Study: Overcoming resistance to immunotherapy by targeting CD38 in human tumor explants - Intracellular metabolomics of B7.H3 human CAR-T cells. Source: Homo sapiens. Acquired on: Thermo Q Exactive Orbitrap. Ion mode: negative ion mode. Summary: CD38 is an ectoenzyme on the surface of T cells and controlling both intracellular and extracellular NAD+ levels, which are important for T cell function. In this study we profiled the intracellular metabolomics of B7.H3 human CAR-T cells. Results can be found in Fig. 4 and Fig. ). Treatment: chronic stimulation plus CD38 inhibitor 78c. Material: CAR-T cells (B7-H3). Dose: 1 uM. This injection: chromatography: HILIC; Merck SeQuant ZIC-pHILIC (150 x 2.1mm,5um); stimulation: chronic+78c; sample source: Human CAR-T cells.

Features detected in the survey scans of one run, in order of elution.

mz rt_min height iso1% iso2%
489.059 8.69 2.5e5 - -
293.012 8.71 1.0e6 - -
159.029 8.71 9.4e5 - -
172.025 8.71 7.2e5 - -
379.032 8.71 7.0e5 - -
161.028 8.71 5.0e5 - -
73.029 8.71 4.7e5 - -
145.027 8.73 9.5e5 - -
283.958 8.73 7.0e5 - -
88.988 8.73 6.0e5 - -
241.046 8.73 5.5e5 - -
86.024 8.73 5.4e5 - -
146.866 8.73 3.8e5 - -
390.036 8.75 5.5e5 - -
164.056 8.75 4.9e5 - -
310.970 8.75 3.3e5 - -
193.023 8.75 3.3e5 - -
343.979 8.75 2.4e5 - -
288.908 8.76 1.5e6 - -
268.900 8.76 6.0e5 - -
183.006 8.76 5.6e5 - -
140.975 8.76 4.5e5 - -
131.035 8.76 3.8e5 - -
132.886 8.76 3.6e5 - -
362.986 8.76 2.5e5 - -
72.943 8.78 1.4e6 - -
70.946 8.78 9.9e5 - -
234.930 8.78 7.2e5 - -
74.940 8.78 5.4e5 - -
142.973 8.78 4.7e5 - -
132.954 8.78 1.9e5 - -
197.957 8.80 1.2e6 - -
251.003 8.80 1.2e6 - -
364.889 8.80 6.4e5 - -
199.953 8.80 5.4e5 - -
233.924 8.80 3.9e5 - -
310.901 8.80 3.5e5 - -
74.025 8.80 2.2e5 - -
185.003 8.80 2.0e5 - -
302.928 8.80 1.9e5 - -
